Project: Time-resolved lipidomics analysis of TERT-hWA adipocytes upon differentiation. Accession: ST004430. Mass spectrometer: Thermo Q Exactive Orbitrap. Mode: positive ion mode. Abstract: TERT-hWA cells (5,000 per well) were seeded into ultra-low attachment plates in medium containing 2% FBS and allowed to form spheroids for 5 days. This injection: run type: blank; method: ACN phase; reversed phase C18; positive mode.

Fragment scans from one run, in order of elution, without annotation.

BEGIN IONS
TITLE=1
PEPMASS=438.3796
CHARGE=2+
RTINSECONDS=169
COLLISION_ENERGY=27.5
66.031 39
71.086 6
80.949 10
85.102 7
89.060 73
90.977 8
97.007 14
97.009 4
103.040 6
107.071 5
133.086 84
149.118 8
151.097 11
164.921 13
177.112 16
195.124 6
232.909 4
239.149 100
320.987 5
352.944 5
361.424 5
550.621 5
END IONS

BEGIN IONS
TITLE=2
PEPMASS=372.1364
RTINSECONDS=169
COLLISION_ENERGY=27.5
82.946 55
85.018 29
90.977 61
97.006 72
97.009 53
98.985 100
116.962 31
147.047 33
164.921 50
167.920 32
174.992 80
186.213 36
208.928 30
228.962 31
280.784 28
286.359 31
327.079 74
331.223 32
END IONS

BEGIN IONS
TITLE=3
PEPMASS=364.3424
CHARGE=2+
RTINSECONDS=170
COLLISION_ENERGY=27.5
55.529 5
57.071 12
57.919 5
66.187 55
80.949 11
82.946 6
89.060 32
90.977 40
97.008 17
133.086 6
151.097 49
164.921 19
177.480 6
222.810 5
251.048 9
252.051 20
256.633 5
306.852 100
308.641 5
373.818 5
463.774 5
538.756 5
END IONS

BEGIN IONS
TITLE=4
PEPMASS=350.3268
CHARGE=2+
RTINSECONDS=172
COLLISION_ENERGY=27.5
57.071 19
65.933 49
71.086 16
73.535 4
85.102 15
89.060 50
90.977 7
97.007 18
107.071 10
133.086 16
138.661 4
141.803 5
151.097 100
164.921 39
199.952 4
222.880 17
224.877 14
227.202 6
275.565 4
282.835 5
635.134 5
674.109 6
END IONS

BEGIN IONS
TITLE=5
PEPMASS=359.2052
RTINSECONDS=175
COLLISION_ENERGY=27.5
80.948 7
91.055 7
96.922 7
97.006 11
164.921 100
222.880 61
232.909 15
281.033 4
341.211 5
END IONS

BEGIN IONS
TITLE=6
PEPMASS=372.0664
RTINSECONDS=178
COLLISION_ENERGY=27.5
59.044 8
65.995 100
86.006 8
91.058 12
97.009 12
98.985 25
106.006 8
108.948 7
141.188 7
159.043 8
170.823 7
174.993 25
198.005 7
200.952 8
235.845 8
283.263 13
327.079 22
END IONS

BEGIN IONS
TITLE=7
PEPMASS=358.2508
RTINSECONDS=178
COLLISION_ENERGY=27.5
53.919 7
80.949 14
81.979 8
91.055 100
97.005 15
97.009 30
116.869 8
149.024 42
159.021 10
161.084 7
164.921 80
198.256 8
209.082 12
215.084 36
222.880 68
232.908 18
275.141 12
END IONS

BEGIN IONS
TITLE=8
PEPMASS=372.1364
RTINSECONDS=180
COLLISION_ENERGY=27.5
80.949 36
82.946 29
90.977 77
97.005 45
97.008 100
98.985 94
154.842 30
159.042 30
174.992 76
251.000 45
283.264 63
327.079 82
END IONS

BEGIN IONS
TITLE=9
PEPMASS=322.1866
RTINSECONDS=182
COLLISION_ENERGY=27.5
97.008 100
128.954 55
134.824 36
151.097 36
157.050 83
187.097 61
212.755 47
271.840 44
307.679 38
316.754 34
END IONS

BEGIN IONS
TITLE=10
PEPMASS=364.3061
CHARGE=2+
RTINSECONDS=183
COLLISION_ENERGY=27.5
57.071 10
59.050 4
65.662 35
71.086 5
73.029 3
82.946 4
85.102 5
87.045 5
89.060 15
90.977 13
97.009 8
107.071 5
117.055 100
119.071 10
133.087 4
147.065 6
151.097 21
158.965 3
164.921 10
179.092 43
252.051 6
306.852 35
END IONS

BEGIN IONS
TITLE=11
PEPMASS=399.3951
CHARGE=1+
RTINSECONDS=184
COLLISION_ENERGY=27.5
57.071 10
60.893 9
71.086 11
80.066 9
80.099 9
80.949 11
81.071 14
95.086 13
97.006 21
97.009 16
136.137 11
159.862 9
175.016 33
231.078 47
291.136 20
296.295 100
301.121 31
301.290 16
319.300 32
END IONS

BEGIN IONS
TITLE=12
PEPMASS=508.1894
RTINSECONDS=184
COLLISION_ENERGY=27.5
90.977 51
97.007 100
114.045 31
139.909 25
158.965 48
162.026 26
164.921 38
187.007 28
232.910 28
306.853 32
429.064 33
498.959 31
END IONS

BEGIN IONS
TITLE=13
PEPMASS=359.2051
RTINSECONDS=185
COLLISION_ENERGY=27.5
59.034 3
62.923 3
80.949 6
91.055 5
92.058 4
96.922 8
97.005 4
97.009 16
115.907 3
164.921 100
209.862 3
222.880 58
232.908 14
END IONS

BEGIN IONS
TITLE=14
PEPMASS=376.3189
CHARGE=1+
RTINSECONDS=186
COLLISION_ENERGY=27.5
80.948 3
81.892 4
97.006 5
97.009 7
98.985 4
111.934 3
142.094 3
164.921 20
171.790 3
187.044 4
216.998 3
222.880 4
250.920 4
284.204 3
376.319 100
END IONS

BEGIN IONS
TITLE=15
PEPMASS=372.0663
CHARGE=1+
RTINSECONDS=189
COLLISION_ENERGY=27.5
66.049 100
66.051 18
70.091 8
82.946 11
90.977 26
91.058 9
97.006 23
98.985 33
107.967 10
174.993 40
180.823 8
327.079 15
END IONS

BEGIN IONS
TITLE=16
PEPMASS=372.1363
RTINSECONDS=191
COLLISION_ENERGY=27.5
50.911 27
64.032 24
82.946 51
90.977 100
97.007 61
98.985 97
102.087 27
134.146 23
160.116 28
161.096 23
173.911 29
174.993 71
200.803 28
234.069 24
327.079 84
338.026 24
END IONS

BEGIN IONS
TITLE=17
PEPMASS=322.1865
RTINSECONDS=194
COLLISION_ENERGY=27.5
63.028 32
63.972 28
67.900 32
80.949 48
83.000 34
89.060 68
97.006 76
97.009 70
131.020 36
136.133 32
151.097 56
157.050 53
180.895 50
187.097 100
199.170 34
208.082 33
216.009 34
219.164 31
254.885 42
299.062 74
309.218 35
END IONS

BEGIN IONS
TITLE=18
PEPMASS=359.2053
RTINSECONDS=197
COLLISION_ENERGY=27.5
58.940 2
80.949 6
81.975 2
91.055 6
92.058 4
96.922 10
97.008 16
138.025 3
149.024 3
150.027 5
164.921 100
222.879 51
232.908 13
240.242 3
252.782 3
304.953 3
END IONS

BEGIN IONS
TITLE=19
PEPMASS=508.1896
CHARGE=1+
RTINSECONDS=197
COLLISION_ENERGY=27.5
54.038 33
58.889 29
73.029 35
79.991 34
90.977 100
97.006 78
97.009 74
158.965 58
201.965 30
220.998 38
253.969 33
299.062 43
306.853 39
351.654 37
END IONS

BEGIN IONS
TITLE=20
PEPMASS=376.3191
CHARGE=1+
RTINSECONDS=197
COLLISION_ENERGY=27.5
51.073 3
66.040 3
97.006 5
97.009 3
102.955 3
145.150 3
145.924 3
152.044 3
164.921 15
182.881 3
200.168 3
222.881 4
343.345 3
367.037 3
373.972 3
376.320 100
END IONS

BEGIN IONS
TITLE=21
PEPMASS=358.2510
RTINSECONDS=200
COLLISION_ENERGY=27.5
59.050 5
90.977 5
91.055 61
96.077 6
96.922 6
97.007 9
130.164 5
149.024 30
151.132 6
164.921 100
168.993 5
187.105 5
215.084 28
222.879 48
232.909 17
271.147 7
275.141 12
END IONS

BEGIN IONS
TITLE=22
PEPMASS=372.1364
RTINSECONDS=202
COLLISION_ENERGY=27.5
82.946 27
83.017 19
90.977 75
97.007 100
98.985 89
104.947 20
107.967 25
121.916 22
124.892 20
164.921 27
174.993 58
181.927 22
184.200 26
193.206 21
251.001 26
327.079 81
END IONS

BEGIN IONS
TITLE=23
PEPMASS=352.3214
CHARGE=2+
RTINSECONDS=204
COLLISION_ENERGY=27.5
66.077 23
67.055 19
80.949 43
81.071 43
83.086 12
90.977 33
95.086 50
97.007 7
97.102 9
109.102 36
123.117 30
137.133 23
141.128 12
158.965 20
164.921 9
195.123 9
195.175 8
216.923 10
307.300 7
317.284 18
335.295 100
352.321 12
END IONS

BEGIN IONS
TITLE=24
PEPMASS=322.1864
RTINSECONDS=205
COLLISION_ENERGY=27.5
51.035 40
78.918 34
80.949 64
89.060 77
90.977 42
97.007 100
151.097 73
155.108 35
157.050 44
161.081 37
171.109 35
187.098 74
211.029 36
281.147 35
END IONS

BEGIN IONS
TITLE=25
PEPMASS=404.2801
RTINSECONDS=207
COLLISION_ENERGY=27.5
61.007 3
65.926 52
80.949 16
82.946 5
90.977 11
97.008 17
133.837 4
156.105 4
164.921 27
210.924 4
284.871 4
306.853 8
307.160 4
331.891 5
341.212 100
344.316 4
359.222 11
401.271 20
END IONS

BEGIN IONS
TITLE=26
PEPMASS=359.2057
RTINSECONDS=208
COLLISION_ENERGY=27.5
164.921 4
222.879 2
257.154 4
341.212 100
END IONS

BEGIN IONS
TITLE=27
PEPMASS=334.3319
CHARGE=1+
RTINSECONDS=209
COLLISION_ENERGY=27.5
57.071 37
66.098 17
66.924 19
71.086 31
73.029 33
80.949 100
82.946 58
87.045 22
89.060 34
90.977 28
97.009 40
101.061 19
107.996 19
163.953 22
164.921 30
230.143 19
276.898 20
END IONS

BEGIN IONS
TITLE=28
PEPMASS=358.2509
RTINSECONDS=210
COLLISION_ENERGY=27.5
70.066 5
91.055 83
93.858 6
97.005 11
97.008 28
110.043 7
149.024 39
159.021 9
164.921 100
191.915 6
209.081 8
215.084 32
222.880 65
232.908 18
233.033 6
261.020 6
275.141 8
END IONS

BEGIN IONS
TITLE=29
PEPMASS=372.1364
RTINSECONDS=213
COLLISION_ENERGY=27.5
58.933 8
65.975 100
75.076 9
82.946 20
90.977 23
91.058 29
97.006 28
98.985 42
105.920 9
174.993 26
245.852 9
251.001 10
327.079 32
END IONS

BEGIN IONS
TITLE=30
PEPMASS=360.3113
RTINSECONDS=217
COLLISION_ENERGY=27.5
69.918 2
80.949 5
90.977 3
97.007 12
127.039 3
154.024 2
164.921 27
166.917 4
208.083 3
224.877 13
232.908 3
233.054 3
237.808 3
342.090 3
342.215 100
END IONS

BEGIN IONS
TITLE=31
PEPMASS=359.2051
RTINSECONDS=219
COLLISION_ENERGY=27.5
80.949 3
164.921 29
222.880 17
232.908 5
257.154 3
326.189 2
341.212 100
END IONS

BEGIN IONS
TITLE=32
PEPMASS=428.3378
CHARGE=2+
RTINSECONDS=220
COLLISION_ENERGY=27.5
66.137 18
66.139 25
71.086 100
80.948 9
85.102 76
87.045 73
97.007 13
127.148 15
135.081 11
149.096 9
153.091 22
161.096 11
164.921 21
177.091 12
221.118 28
224.876 16
227.128 11
232.908 24
259.206 7
292.864 14
309.279 16
369.126 12
END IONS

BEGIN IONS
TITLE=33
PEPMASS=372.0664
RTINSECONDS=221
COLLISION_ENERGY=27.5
63.017 27
65.990 25
67.067 22
80.897 25
82.946 42
90.102 25
90.977 39
91.058 39
97.007 67
98.985 86
104.912 24
127.132 25
130.926 26
174.993 100
181.166 28
251.001 40
327.079 62
368.994 28
END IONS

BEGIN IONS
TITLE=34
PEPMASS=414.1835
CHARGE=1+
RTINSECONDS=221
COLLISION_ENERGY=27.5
80.949 83
82.945 49
88.113 28
90.977 100
97.007 65
97.887 29
127.139 30
133.086 31
133.911 25
146.134 26
164.921 73
180.895 32
185.803 26
191.850 28
220.935 37
270.048 32
291.879 30
327.078 99
356.900 39
369.126 62
410.342 31
END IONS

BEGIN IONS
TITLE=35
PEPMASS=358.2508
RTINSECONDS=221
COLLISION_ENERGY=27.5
80.949 6
91.055 60
92.055 5
93.912 5
96.922 7
97.007 9
121.047 6
127.167 5
149.024 39
159.021 6
164.921 100
191.071 6
198.804 5
206.194 6
215.083 21
218.113 5
222.880 58
232.908 20
275.141 9
278.692 5
358.246 17
END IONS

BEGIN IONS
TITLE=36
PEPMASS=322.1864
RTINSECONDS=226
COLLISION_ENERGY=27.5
62.086 32
80.949 38
89.060 41
97.007 83
128.954 44
157.050 51
164.921 68
187.097 100
287.153 32
299.061 35
END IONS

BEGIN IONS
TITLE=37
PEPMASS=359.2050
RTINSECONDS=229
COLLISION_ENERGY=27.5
50.065 3
63.051 3
80.949 7
91.055 5
96.922 6
97.007 14
151.863 4
164.921 100
185.870 3
187.050 4
222.880 56
232.908 20
256.910 3
311.206 4
341.212 76
359.201 4
END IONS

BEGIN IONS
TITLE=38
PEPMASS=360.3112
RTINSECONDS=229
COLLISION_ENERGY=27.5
55.070 9
58.058 8
80.949 14
90.977 12
96.922 10
97.006 22
107.967 14
132.129 8
148.010 10
164.921 100
212.803 10
224.876 42
232.908 17
277.058 9
342.216 70
END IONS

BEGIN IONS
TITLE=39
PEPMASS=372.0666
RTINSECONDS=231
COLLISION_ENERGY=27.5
70.964 22
73.051 20
90.977 48
97.007 97
98.985 100
137.074 22
159.042 29
174.993 82
190.857 20
319.381 25
320.055 22
327.079 58
END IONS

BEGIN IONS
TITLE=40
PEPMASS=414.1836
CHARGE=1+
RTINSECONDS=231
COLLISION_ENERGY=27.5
55.054 28
80.949 100
90.977 75
92.006 28
97.008 71
102.128 40
130.941 27
140.037 31
141.993 27
164.921 48
169.131 28
172.065 31
193.077 29
199.253 31
220.935 50
240.770 29
327.078 98
361.065 31
369.127 42
END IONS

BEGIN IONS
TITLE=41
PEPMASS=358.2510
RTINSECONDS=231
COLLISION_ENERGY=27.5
55.030 4
57.071 4
90.977 4
91.055 60
97.006 8
97.009 9
149.024 37
159.021 7
164.921 100
209.081 9
215.083 24
222.880 65
232.908 18
275.142 7
331.204 5
350.272 4
358.247 19
END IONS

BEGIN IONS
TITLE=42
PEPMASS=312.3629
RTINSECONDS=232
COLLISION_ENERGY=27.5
50.061 1
79.046 1
80.949 2
90.977 6
91.055 20
97.007 5
98.985 11
107.967 4
136.906 1
149.023 7
155.047 2
158.964 2
159.042 2
164.921 3
166.189 1
172.205 2
195.958 2
215.105 1
289.692 1
308.758 2
312.363 100
END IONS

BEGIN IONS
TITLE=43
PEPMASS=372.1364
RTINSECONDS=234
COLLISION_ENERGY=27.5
66.029 100
78.089 10
82.946 15
90.977 27
96.069 9
97.007 30
98.985 38
107.967 11
116.031 9
159.042 11
159.114 11
174.993 22
209.919 9
210.009 8
219.028 8
251.000 12
272.292 10
285.100 12
295.821 10
305.146 9
310.879 9
327.079 39
END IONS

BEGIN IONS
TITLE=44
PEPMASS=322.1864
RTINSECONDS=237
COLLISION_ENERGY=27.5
89.060 29
97.008 100
128.953 30
157.050 40
187.097 56
219.080 22
242.071 26
END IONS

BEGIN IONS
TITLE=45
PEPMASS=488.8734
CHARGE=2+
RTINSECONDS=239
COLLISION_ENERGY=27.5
80.949 43
89.100 3
90.977 40
97.007 14
105.042 4
109.384 3
138.010 3
158.964 56
198.957 4
216.923 100
218.695 5
219.065 7
224.242 4
226.952 85
240.301 5
265.065 4
294.880 6
392.039 4
448.659 4
721.905 4
739.028 4
970.876 4
END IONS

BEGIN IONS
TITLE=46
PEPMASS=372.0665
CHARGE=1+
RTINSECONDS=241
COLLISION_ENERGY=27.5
60.992 19
78.924 19
82.946 31
82.997 20
90.977 76
91.950 20
97.005 38
97.009 41
98.985 100
104.955 19
174.993 49
184.235 19
286.010 20
327.079 43
330.334 19
358.015 21
END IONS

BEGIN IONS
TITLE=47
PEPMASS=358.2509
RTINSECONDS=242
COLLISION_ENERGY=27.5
91.055 67
96.922 8
97.006 7
97.008 16
149.024 26
159.021 6
164.921 100
173.800 6
209.082 6
215.084 37
222.880 56
232.908 11
247.170 7
275.141 13
296.311 6
312.162 7
340.283 6
END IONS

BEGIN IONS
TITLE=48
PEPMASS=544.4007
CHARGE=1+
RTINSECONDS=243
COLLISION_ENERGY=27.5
57.071 50
90.977 10
97.007 16
121.991 6
164.921 13
215.230 6
223.790 6
248.017 6
281.191 5
313.145 9
323.201 19
341.212 27
351.196 8
369.206 52
379.263 9
397.275 23
425.270 100
448.406 6
450.417 6
453.336 7
463.322 10
481.332 55
END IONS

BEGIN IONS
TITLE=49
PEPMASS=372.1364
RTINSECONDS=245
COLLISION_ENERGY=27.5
56.005 18
82.946 24
86.909 17
90.977 100
91.058 21
97.006 28
97.008 35
98.985 97
100.852 18
107.967 23
110.120 20
110.986 19
161.133 24
164.921 26
174.993 67
184.065 20
266.878 21
327.079 58
END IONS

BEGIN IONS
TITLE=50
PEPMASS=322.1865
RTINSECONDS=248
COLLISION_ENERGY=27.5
54.034 29
54.956 27
64.890 28
80.949 43
89.060 28
97.007 90
104.919 27
104.933 30
128.954 32
143.071 48
157.050 45
180.895 41
187.097 100
233.154 30
263.848 27
277.190 51
306.793 28
END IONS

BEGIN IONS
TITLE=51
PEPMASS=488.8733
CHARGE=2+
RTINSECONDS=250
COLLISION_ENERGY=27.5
80.949 30
84.549 4
90.977 44
97.005 4
97.008 7
158.964 58
164.921 6
216.762 4
216.923 100
226.952 77
232.908 4
279.078 4
280.600 4
280.617 4
294.879 9
314.655 5
352.839 5
598.922 4
654.721 4
720.823 4
729.658 4
735.164 4
END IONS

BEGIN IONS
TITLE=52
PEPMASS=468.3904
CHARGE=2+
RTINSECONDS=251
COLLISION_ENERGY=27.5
66.408 23
66.411 18
66.414 8
66.416 12
66.417 15
66.419 10
80.949 25
89.060 71
90.977 13
97.006 12
97.009 10
102.128 34
128.954 21
133.086 100
164.921 9
177.113 32
206.894 10
216.923 33
226.952 9
239.150 11
264.929 7
283.176 53
END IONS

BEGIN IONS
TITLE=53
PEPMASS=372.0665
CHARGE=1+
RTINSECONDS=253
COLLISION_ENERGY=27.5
50.030 7
52.055 7
61.024 8
65.882 100
73.048 9
82.946 11
90.977 25
91.058 17
97.006 28
98.985 38
108.936 7
174.993 29
178.113 7
185.008 7
222.148 8
251.001 9
286.011 14
291.822 8
307.148 9
327.079 31
END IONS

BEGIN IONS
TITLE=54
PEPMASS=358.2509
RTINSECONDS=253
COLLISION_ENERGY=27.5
59.995 5
73.970 5
91.055 76
96.922 6
97.008 19
149.024 39
159.021 9
164.921 100
183.976 6
209.082 6
209.897 5
215.084 30
222.880 59
232.908 23
275.141 14
282.171 6
302.891 5
323.249 6
END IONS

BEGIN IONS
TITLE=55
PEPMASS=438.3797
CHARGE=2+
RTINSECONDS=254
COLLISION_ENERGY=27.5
65.966 30
71.086 4
80.948 5
89.060 62
90.977 6
91.621 3
97.007 9
107.071 3
112.608 3
133.086 78
149.118 9
151.097 10
158.965 2
164.921 7
177.113 18
195.123 9
232.908 3
234.904 3
239.149 100
285.475 3
479.528 3
560.747 3
END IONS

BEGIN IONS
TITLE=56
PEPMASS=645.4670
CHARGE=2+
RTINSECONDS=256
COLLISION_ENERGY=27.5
89.060 84
97.006 8
102.068 6
117.091 8
121.123 6
131.071 8
133.086 100
149.118 13
155.099 6
158.964 6
161.118 5
177.113 26
180.627 5
221.139 8
226.952 6
262.785 5
288.923 4
354.798 5
464.952 4
847.193 5
1091.523 5
1129.162 6
END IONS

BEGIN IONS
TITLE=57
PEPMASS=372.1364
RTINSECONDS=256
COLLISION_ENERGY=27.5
65.882 21
65.884 100
66.039 8
80.949 11
82.946 21
90.977 31
91.058 28
94.026 11
97.007 31
98.985 43
107.967 12
137.902 8
164.921 10
174.993 35
217.823 9
251.001 11
327.079 14
END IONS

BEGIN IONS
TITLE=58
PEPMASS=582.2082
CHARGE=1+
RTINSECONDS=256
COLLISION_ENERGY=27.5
88.937 45
97.008 100
133.087 46
196.777 41
206.876 40
232.909 56
242.924 52
376.115 45
END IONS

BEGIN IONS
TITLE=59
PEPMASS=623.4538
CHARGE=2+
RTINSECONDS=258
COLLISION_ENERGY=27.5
87.045 27
89.060 99
97.008 12
102.068 4
107.071 5
111.117 5
117.091 15
124.081 11
131.071 10
133.086 100
149.118 12
155.100 6
175.097 5
177.112 30
199.125 5
216.924 5
221.139 12
454.295 4
532.316 13
689.196 5
837.390 5
1181.302 5
END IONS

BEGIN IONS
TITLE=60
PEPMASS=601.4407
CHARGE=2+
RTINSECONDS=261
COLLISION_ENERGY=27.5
85.102 13
87.045 19
89.060 100
97.008 14
97.102 10
107.071 8
111.117 5
117.091 6
124.081 10
131.071 9
133.086 89
133.435 5
134.089 8
146.094 5
149.118 19
155.100 9
177.113 39
199.126 6
221.139 11
283.176 5
585.991 5
757.880 5
END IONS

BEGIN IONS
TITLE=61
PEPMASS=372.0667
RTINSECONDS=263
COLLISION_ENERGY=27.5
50.908 8
65.997 18
65.998 100
72.018 8
90.977 18
91.058 12
93.046 7
97.006 29
98.985 36
133.105 9
158.964 9
159.042 9
171.081 9
174.992 26
226.133 8
240.740 8
248.095 8
251.001 11
292.245 7
295.798 8
327.078 33
END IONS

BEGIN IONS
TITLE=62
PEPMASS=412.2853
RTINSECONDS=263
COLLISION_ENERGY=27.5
65.881 22
65.883 100
80.949 94
82.946 56
90.977 64
97.007 39
117.986 10
122.934 9
136.030 9
158.965 25
170.884 10
197.810 8
208.892 15
216.923 28
217.929 9
218.920 36
309.212 9
317.897 9
327.079 10
328.082 16
349.216 12
367.227 47
END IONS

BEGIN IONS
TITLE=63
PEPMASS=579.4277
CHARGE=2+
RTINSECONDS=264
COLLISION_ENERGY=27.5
80.055 6
85.102 16
87.045 22
89.060 100
97.006 9
97.009 11
105.070 5
110.882 6
117.092 12
131.071 6
133.086 94
149.118 10
177.112 38
199.126 6
221.139 9
232.908 10
279.554 6
283.176 6
290.866 9
347.562 5
508.856 6
1055.477 6
END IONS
